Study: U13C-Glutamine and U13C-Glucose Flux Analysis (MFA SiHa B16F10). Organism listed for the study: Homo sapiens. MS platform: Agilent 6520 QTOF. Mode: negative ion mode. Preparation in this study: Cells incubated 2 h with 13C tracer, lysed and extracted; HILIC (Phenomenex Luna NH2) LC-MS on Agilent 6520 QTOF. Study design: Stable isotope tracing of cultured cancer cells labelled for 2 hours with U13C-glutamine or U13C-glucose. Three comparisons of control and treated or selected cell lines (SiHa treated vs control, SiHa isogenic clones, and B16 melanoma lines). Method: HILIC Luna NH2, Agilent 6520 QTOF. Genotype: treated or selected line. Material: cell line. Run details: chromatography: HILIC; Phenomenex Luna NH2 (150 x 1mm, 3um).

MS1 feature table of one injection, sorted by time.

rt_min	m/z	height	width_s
23.59	192.071	1.1e3	38
23.60	312.838	1.8e3	42
23.60	174.060	1.7e3	6
23.60	735.769	1.5e3	116
23.60	296.883	1.1e3	36
23.62	562.835	1.5e3	38
23.64	641.781	1.1e3	109
23.65	581.813	2.1e3	278
23.65	254.959	1.4e3	18
23.65	741.759	1.2e3	129
23.67	538.808	1.3e3	14
23.70	700.798	3.2e3	283
23.70	698.764	1.5e3	88
23.70	450.781	1.4e3	9
23.70	556.807	1.3e3	113
23.70	576.822	1.2e3	62
23.70	193.053	1.2e3	23
23.72	812.747	1.2e3	15
23.74	516.814	1.9e3	20
23.74	358.879	1.8e3	226
23.75	864.739	1.8e3	263
23.75	211.915	1.2e3	32
23.75	486.803	1.2e3	15
23.75	350.915	1.1e3	13
23.77	260.919	3.5e3	248
23.77	434.975	1.2e3	13
23.79	701.799	2.0e3	282
23.79	175.959	1.5e3	12
23.79	503.835	1.1e3	60
23.80	560.807	3.3e3	166
23.82	235.922	1.2e3	91
23.84	682.790	4.6e3	282
23.84	762.766	1.7e3	284
23.84	839.744	1.4e3	244
23.89	390.822	1.7e3	7
23.92	175.956	1.4e3	61
23.92	674.793	1.4e3	179
23.92	620.814	1.1e3	16
23.94	582.811	1.3e3	184
23.97	176.934	2.2e3	5
23.97	865.740	1.4e3	130
23.99	554.817	2.2e3	56
23.99	684.787	2.0e3	283
23.99	358.882	1.6e3	8
23.99	150.940	1.2e3	45
23.99	382.907	1.1e3	14
24.00	408.827	2.6e3	156
24.02	561.814	1.8e3	30
24.02	410.824	1.2e3	90
24.04	174.058	1.8e3	31
24.05	551.813	1.7e3	85
24.05	175.958	1.4e3	7
24.05	486.804	1.1e3	16
24.05	313.898	1.1e3	50
24.05	296.882	1.1e3	25
24.07	521.847	1.9e3	156
24.07	312.837	1.6e3	32
24.07	562.826	1.3e3	14
24.09	312.985	2.1e3	141
24.09	624.820	1.4e3	152
24.09	356.846	1.3e3	10
24.10	390.817	1.8e3	34
24.10	275.107	1.4e3	82
24.12	176.935	2.1e3	16
24.12	512.795	1.6e3	116
24.14	295.889	2.2e3	101
24.14	168.964	2.2e3	29
24.14	255.232	2.0e3	8
24.14	283.264	1.7e3	8
24.14	355.855	1.1e3	59
24.15	374.852	2.9e3	14
24.15	141.015	1.6e3	6
24.15	350.911	1.5e3	59
24.15	175.955	1.3e3	6
24.17	186.974	4.3e3	304
24.17	196.994	1.2e3	34
24.19	194.904	3.6e3	16
24.19	254.955	1.5e3	22
24.20	276.879	2.3e3	90
24.20	698.756	1.5e3	42
24.20	561.818	1.5e3	28
24.20	285.096	1.2e3	9
24.22	399.863	4.1e3	339
24.25	198.954	1.6e3	72
24.27	196.906	3.6e3	119
24.27	272.882	3.4e3	51
24.27	308.079	1.5e3	87
24.27	438.884	1.2e3	29
24.29	276.879	2.8e3	137
24.29	537.807	2.3e3	53
24.29	332.882	2.0e3	20
24.29	276.927	1.6e3	38
24.29	698.766	1.3e3	12
24.30	392.847	1.5e3	83
24.30	562.835	1.2e3	14
24.30	272.933	1.1e3	22
24.32	410.826	1.1e3	16
24.34	330.900	1.7e3	11
24.34	459.830	1.7e3	110
24.35	452.822	2.2e3	171
